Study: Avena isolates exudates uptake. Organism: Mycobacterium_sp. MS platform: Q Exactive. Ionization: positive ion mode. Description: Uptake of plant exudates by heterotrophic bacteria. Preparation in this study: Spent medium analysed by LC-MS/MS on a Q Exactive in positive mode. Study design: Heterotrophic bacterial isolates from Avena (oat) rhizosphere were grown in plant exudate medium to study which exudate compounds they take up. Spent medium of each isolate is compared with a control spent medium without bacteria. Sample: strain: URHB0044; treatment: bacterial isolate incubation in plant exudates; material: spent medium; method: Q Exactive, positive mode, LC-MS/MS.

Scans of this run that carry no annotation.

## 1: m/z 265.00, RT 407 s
<pre>
223.9773/380
241.9879/999
256.0038/257
265.0039/842
</pre>

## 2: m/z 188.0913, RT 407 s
<pre>
84.0452/592
88.0223/146
96.0815/55
124.0760/106
142.0866/154
170.0816/999
171.0850/51
188.0922/87
</pre>

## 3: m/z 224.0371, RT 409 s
<pre>
58.9961/35
69.0708/103
86.9910/26
120.0449/730
121.0482/25
178.0326/431
179.0358/29
182.0493/29
192.0653/46
209.0577/24
224.0382/999
</pre>

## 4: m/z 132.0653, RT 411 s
<pre>
58.0663/23
60.0454/999
61.0407/28
68.0505/55
72.0453/91
73.0293/166
85.0293/23
86.0608/69
86.0973/83
114.0555/88
132.0660/276
</pre>

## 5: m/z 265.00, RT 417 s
<pre>
223.9773/327
241.9879/999
256.0037/274
265.0038/825
</pre>

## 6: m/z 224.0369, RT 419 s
<pre>
58.9960/44
69.0708/558
120.0449/903
120.9960/77
121.0484/43
123.1051/42
154.0480/55
175.1180/37
178.0324/482
191.9681/39
207.0687/79
221.7424/38
224.0381/999
</pre>

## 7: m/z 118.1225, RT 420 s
<pre>
58.0661/60
59.0741/43
72.0817/561
73.0850/17
74.0974/58
90.0921/13
91.0550/17
100.1128/399
101.1160/18
118.1231/999
</pre>

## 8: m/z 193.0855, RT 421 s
<pre>
57.0345/108
91.0550/999
193.0855/150
</pre>

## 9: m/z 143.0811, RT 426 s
<pre>
55.0553/29
59.0613/33
60.0453/50
62.0611/138
70.0666/22
81.0456/619
83.0617/29
83.0869/31
95.0611/519
98.0603/38
100.0373/31
125.0715/784
125.1080/152
143.0818/999
</pre>

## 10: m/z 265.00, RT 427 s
<pre>
223.9574/25
223.9777/370
237.9922/23
241.9881/999
256.0040/242
</pre>

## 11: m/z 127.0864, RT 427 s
<pre>
69.0343/21
70.0661/130
71.0614/28
82.0661/90
84.0816/29
100.0763/32
109.0767/999
127.0871/939
</pre>

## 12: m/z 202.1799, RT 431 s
<pre>
62.0611/124
85.0656/17
102.0921/370
123.1176/17
202.1807/999
</pre>

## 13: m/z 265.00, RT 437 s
<pre>
53.9081/40
223.9778/447
241.9876/999
242.0098/80
256.0042/222
</pre>

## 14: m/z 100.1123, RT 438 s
<pre>
55.0553/441
59.0615/40
83.0864/999
84.0896/40
100.1128/266
</pre>

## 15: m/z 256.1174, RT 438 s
<pre>
60.0454/999
90.0558/120
137.0597/32
177.0550/31
256.1184/130
</pre>

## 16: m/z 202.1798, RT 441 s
<pre>
62.0611/139
85.0657/16
102.0920/342
123.1172/15
146.1178/9
202.1806/999
</pre>

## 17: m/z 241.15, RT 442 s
<pre>
55.8961/58
60.0454/999
</pre>

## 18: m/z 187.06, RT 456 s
<pre>
70.0504/9
70.0660/10
83.0864/45
88.0224/346
89.0258/9
104.9930/15
105.0487/14
169.0978/51
187.0582/999
</pre>

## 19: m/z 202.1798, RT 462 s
<pre>
55.0092/10
62.0611/125
102.0920/342
202.1807/999
</pre>

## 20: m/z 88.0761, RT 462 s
<pre>
70.0661/293
72.0455/55
72.0818/145
88.0765/999
</pre>

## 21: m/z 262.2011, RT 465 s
<pre>
104.9929/232
133.0174/58
142.9085/35
149.0238/61
177.0440/48
194.9671/29
203.0224/42
221.0343/273
244.1909/46
262.2021/999
</pre>

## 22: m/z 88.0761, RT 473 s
<pre>
70.0661/320
72.0453/56
72.0817/113
88.0765/999
</pre>

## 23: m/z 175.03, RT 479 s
<pre>
98.9849/93
128.1010/101
129.0219/183
129.1051/999
157.0167/498
175.0273/614
</pre>

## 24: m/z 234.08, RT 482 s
<pre>
74.0388/42
112.0738/312
144.9933/999
151.0722/39
165.9342/39
234.0771/670
</pre>

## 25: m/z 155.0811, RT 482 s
<pre>
59.0741/27
95.0611/617
109.0589/25
131.9620/25
137.0714/999
138.0748/28
149.9722/43
155.0819/629
</pre>

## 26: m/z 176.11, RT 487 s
<pre>
129.0216/40
129.1050/999
140.0793/32
149.0238/47
157.0168/106
159.0136/75
</pre>

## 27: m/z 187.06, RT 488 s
<pre>
52.9859/17
70.9708/17
83.0865/28
88.0223/640
117.9085/17
187.0580/999
</pre>

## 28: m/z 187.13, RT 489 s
<pre>
53.9150/25
59.0486/21
62.9827/34
80.8785/29
83.0499/26
83.0863/192
88.0224/999
97.9043/27
104.1407/27
187.1267/695
</pre>

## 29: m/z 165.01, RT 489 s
<pre>
62.9828/718
65.8819/36
69.9472/28
71.8870/34
89.0602/37
101.0096/70
103.0398/152
119.0198/274
124.0248/70
137.0299/55
142.0353/800
143.0367/46
160.0456/81
165.0136/999
</pre>

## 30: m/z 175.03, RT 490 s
<pre>
69.0343/30
98.9850/131
128.1015/87
129.0218/344
129.1051/862
156.0665/23
157.0168/770
175.0272/999
</pre>

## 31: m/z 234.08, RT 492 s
<pre>
112.0738/315
144.9933/999
234.0773/698
</pre>

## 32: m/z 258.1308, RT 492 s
<pre>
58.0662/227
123.1168/48
155.0681/457
171.0632/999
258.1316/666
</pre>

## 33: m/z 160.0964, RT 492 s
<pre>
70.0660/329
74.9328/13
114.0553/24
114.0919/594
115.0952/15
118.9678/29
133.0655/18
142.0867/80
160.0972/999
</pre>

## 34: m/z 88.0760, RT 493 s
<pre>
70.0661/289
72.0452/51
72.0817/104
72.9988/6
88.0765/999
</pre>

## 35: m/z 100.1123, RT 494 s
<pre>
55.0553/417
59.0614/122
83.0864/999
84.0896/40
100.1127/250
</pre>

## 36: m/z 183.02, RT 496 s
<pre>
63.0273/396
85.0292/159
121.0056/999
</pre>

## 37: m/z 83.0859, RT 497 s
<pre>
53.0032/88
53.0397/35
55.0553/999
83.0864/154
</pre>

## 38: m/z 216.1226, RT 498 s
<pre>
60.0454/29
72.0818/58
74.0972/33
81.0707/768
81.9651/24
98.0971/906
136.8218/28
160.0609/143
173.0819/52
216.1230/999
</pre>

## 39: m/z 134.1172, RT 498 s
<pre>
50.9880/21
58.0662/23
69.9395/21
70.0661/24
72.0818/40
98.0972/999
116.1075/269
134.1180/604
</pre>

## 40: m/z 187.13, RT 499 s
<pre>
52.9914/21
56.0834/23
69.0712/23
83.0864/138
88.0223/999
123.0026/32
142.0685/40
187.1266/435
</pre>

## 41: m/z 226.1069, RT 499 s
<pre>
56.0505/22
60.0454/999
90.0557/101
107.0498/52
147.0444/21
226.1078/103
</pre>

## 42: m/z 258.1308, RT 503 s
<pre>
58.0662/23
155.0682/412
171.0632/999
258.1317/719
</pre>

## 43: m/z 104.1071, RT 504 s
<pre>
51.0252/16
55.0553/135
58.0661/39
60.0817/87
69.0708/89
73.0657/374
86.0974/36
104.1077/999
</pre>

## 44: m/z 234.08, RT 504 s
<pre>
56.9327/37
77.9424/38
77.9465/45
105.8528/43
111.0757/51
112.0740/308
132.0801/49
144.9935/999
165.0150/47
234.0770/556
</pre>

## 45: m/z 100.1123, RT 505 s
<pre>
55.0553/395
56.9658/33
59.0614/266
71.9529/23
83.0863/999
84.0897/39
100.1127/252
</pre>

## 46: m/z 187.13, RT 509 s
<pre>
62.9826/36
83.0865/111
88.0223/999
95.0611/32
104.9928/127
105.0485/33
109.0767/40
117.0070/27
130.9390/33
143.0090/27
146.0600/44
169.0620/44
169.0971/39
187.1268/507
</pre>

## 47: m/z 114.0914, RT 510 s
<pre>
68.0506/13
69.0343/12
69.0708/40
70.0659/43
72.0454/10
75.9686/9
79.0551/59
95.0613/18
96.0455/11
96.0815/41
97.0651/18
97.0768/19
98.0608/14
114.0919/999
</pre>

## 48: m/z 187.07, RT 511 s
<pre>
62.9829/26
71.0898/29
83.0864/57
88.0224/999
91.0435/28
104.9930/161
123.0917/30
146.0606/50
164.1626/28
169.0611/40
187.0719/977
</pre>

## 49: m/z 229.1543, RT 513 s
<pre>
62.0296/15
70.0662/26
90.0650/17
115.9903/18
142.0867/73
164.9991/20
212.8229/23
229.1553/999
</pre>

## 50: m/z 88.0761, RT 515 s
<pre>
70.0661/309
72.0453/48
72.0817/207
88.0765/999
</pre>

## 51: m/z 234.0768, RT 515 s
<pre>
50.0300/32
88.8624/44
112.0741/312
116.1566/40
144.9933/999
152.0325/49
234.0769/706
</pre>

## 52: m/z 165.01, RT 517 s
<pre>
62.9828/146
101.0092/95
119.0195/415
124.0249/91
137.0299/88
142.0353/999
143.0369/66
160.0457/114
165.0139/192
</pre>

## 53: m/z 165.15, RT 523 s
<pre>
62.9827/72
87.1003/22
88.1067/698
101.0091/83
119.0194/399
120.0204/54
124.0248/104
137.0296/117
142.0352/999
143.0359/113
148.1273/522
160.0457/103
165.1537/55
</pre>

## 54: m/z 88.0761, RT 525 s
<pre>
70.0661/288
71.0692/7
72.0453/60
72.0817/175
88.0765/999
</pre>

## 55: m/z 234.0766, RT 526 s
<pre>
85.9864/37
88.0218/49
112.0734/331
139.9398/41
144.9935/999
162.9383/47
195.8524/53
202.0835/43
234.0775/557
</pre>

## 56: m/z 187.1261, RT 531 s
<pre>
83.0865/117
88.0224/999
92.0795/29
104.9931/186
187.1263/512
</pre>

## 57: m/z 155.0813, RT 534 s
<pre>
57.8905/22
58.0662/21
73.0770/32
95.0611/746
131.9620/149
137.0714/999
138.0745/48
148.1367/26
149.9727/154
155.0820/506
</pre>

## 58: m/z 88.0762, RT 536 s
<pre>
70.0661/293
72.0454/43
72.0817/184
72.9992/7
88.0765/999
</pre>

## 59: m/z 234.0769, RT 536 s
<pre>
87.0726/48
112.0736/351
118.0853/54
144.9935/999
156.1408/51
234.0777/770
</pre>

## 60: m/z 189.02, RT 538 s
<pre>
68.9564/52
96.8644/63
125.0214/536
149.0236/556
171.1725/94
189.0196/999
</pre>

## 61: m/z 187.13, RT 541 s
<pre>
83.0864/67
88.0224/999
88.9638/33
104.9929/186
105.0489/34
142.0692/30
154.9519/31
187.1266/577
</pre>

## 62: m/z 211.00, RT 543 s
<pre>
53.9521/41
54.9634/33
82.0145/31
90.0920/67
118.9719/67
147.0031/999
211.0018/277
</pre>

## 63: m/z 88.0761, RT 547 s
<pre>
70.0661/330
71.0695/7
72.0454/51
72.0817/223
88.0765/999
</pre>

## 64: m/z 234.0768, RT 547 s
<pre>
66.0827/36
112.0741/336
144.9933/999
234.0772/761
</pre>

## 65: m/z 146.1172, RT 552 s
<pre>
55.0553/129
59.0501/24
83.0499/84
84.0816/140
95.8993/13
100.0761/13
101.0604/581
102.0635/15
121.9664/23
123.9649/83
128.1073/179
146.1178/999
</pre>

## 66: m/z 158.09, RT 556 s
<pre>
57.9361/38
70.0661/71
95.0109/54
98.9760/368
112.0877/314
116.9726/999
116.9861/386
131.9955/67
134.9588/50
134.9969/210
141.0661/42
148.9622/153
152.9694/346
158.0927/916
</pre>

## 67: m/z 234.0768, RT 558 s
<pre>
76.8938/23
112.0740/247
124.8361/25
144.9933/999
146.1922/26
150.9966/23
185.9239/29
234.0776/595
</pre>

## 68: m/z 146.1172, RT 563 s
<pre>
55.0553/128
59.0502/26
83.0499/69
84.0816/140
101.0603/589
102.0637/23
123.9649/18
128.1073/204
146.1179/999
</pre>

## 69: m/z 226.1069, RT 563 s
<pre>
60.0454/999
90.0557/125
94.8549/21
116.1460/21
226.1071/101
</pre>

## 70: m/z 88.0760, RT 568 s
<pre>
70.0661/356
72.0453/38
72.0817/173
88.0765/999
</pre>

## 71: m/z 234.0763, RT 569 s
<pre>
112.0738/294
144.9932/999
162.0124/24
163.0032/23
234.0776/689
</pre>

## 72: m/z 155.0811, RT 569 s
<pre>
59.0739/30
73.0769/34
95.0612/538
98.1059/22
109.0763/23
131.9621/87
137.0713/999
138.0747/87
149.9723/132
155.0818/436
</pre>

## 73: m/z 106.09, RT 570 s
<pre>
70.0661/833
88.0765/999
106.0869/799
</pre>

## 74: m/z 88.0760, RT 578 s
<pre>
70.0661/329
72.0453/44
72.0817/176
88.0765/999
</pre>

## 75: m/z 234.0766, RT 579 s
<pre>
72.1037/21
112.0738/332
144.9932/999
150.8877/22
234.0776/682
</pre>

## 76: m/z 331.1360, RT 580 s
<pre>
50.0541/31
60.9785/29
62.9363/32
84.0817/162
98.9849/294
217.0448/46
331.1368/999
</pre>

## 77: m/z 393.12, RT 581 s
<pre>
71.0864/102
149.0239/349
150.0272/288
162.9977/50
167.0350/53
305.2343/53
393.1142/999
</pre>

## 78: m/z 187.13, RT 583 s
<pre>
58.9641/27
83.0863/207
88.0223/999
146.0812/38
187.1266/568
</pre>

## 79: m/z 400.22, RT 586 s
<pre>
71.0866/342
99.9950/293
103.0397/999
129.0556/310
147.0656/612
318.8047/288
400.2168/510
</pre>

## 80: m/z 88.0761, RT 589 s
<pre>
70.0661/307
72.0454/46
72.0817/163
88.0765/999
</pre>

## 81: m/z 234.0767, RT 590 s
<pre>
103.0394/39
112.0738/358
144.9933/999
145.9959/25
234.0775/620
</pre>

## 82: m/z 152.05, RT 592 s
<pre>
50.0191/25
58.0662/199
59.0740/218
116.9767/26
135.0445/69
142.1564/30
152.0476/999
</pre>

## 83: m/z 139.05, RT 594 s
<pre>
56.9659/111
71.9529/68
74.0973/44
93.0455/59
95.0611/40
98.9761/987
116.9865/999
121.0402/788
122.0429/32
134.9970/674
139.0506/386
</pre>

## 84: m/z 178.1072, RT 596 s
<pre>
58.0662/20
88.0223/136
88.0764/65
114.0919/136
132.1024/999
133.1057/22
149.0233/31
160.0976/31
178.1079/851
</pre>

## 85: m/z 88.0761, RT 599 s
<pre>
70.0661/344
72.0452/37
72.0817/170
88.0765/999
</pre>

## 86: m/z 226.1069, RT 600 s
<pre>
60.0454/999
69.0876/23
90.0556/107
107.0504/28
226.1083/117
</pre>

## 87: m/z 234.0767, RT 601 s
<pre>
75.0456/25
88.0223/21
90.8647/24
112.0738/282
144.9934/999
234.0777/662
</pre>

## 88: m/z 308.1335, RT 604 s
<pre>
59.0613/23
85.0293/77
100.0765/121
128.0711/148
146.0816/999
147.0846/25
</pre>

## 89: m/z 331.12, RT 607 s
<pre>
83.0112/89
95.0112/84
98.9849/383
103.0396/565
103.0757/104
104.0430/97
105.0440/128
106.0634/96
113.0218/297
150.0529/313
152.0686/999
201.0377/282
267.1342/139
331.1186/675
</pre>

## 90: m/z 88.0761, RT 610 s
<pre>
70.0661/335
71.0693/7
72.0453/50
72.0818/151
88.0765/999
</pre>

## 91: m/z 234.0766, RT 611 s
<pre>
87.0452/27
88.0226/27
92.0665/24
103.0399/25
112.0740/329
144.9934/999
163.8179/23
234.0774/690
</pre>
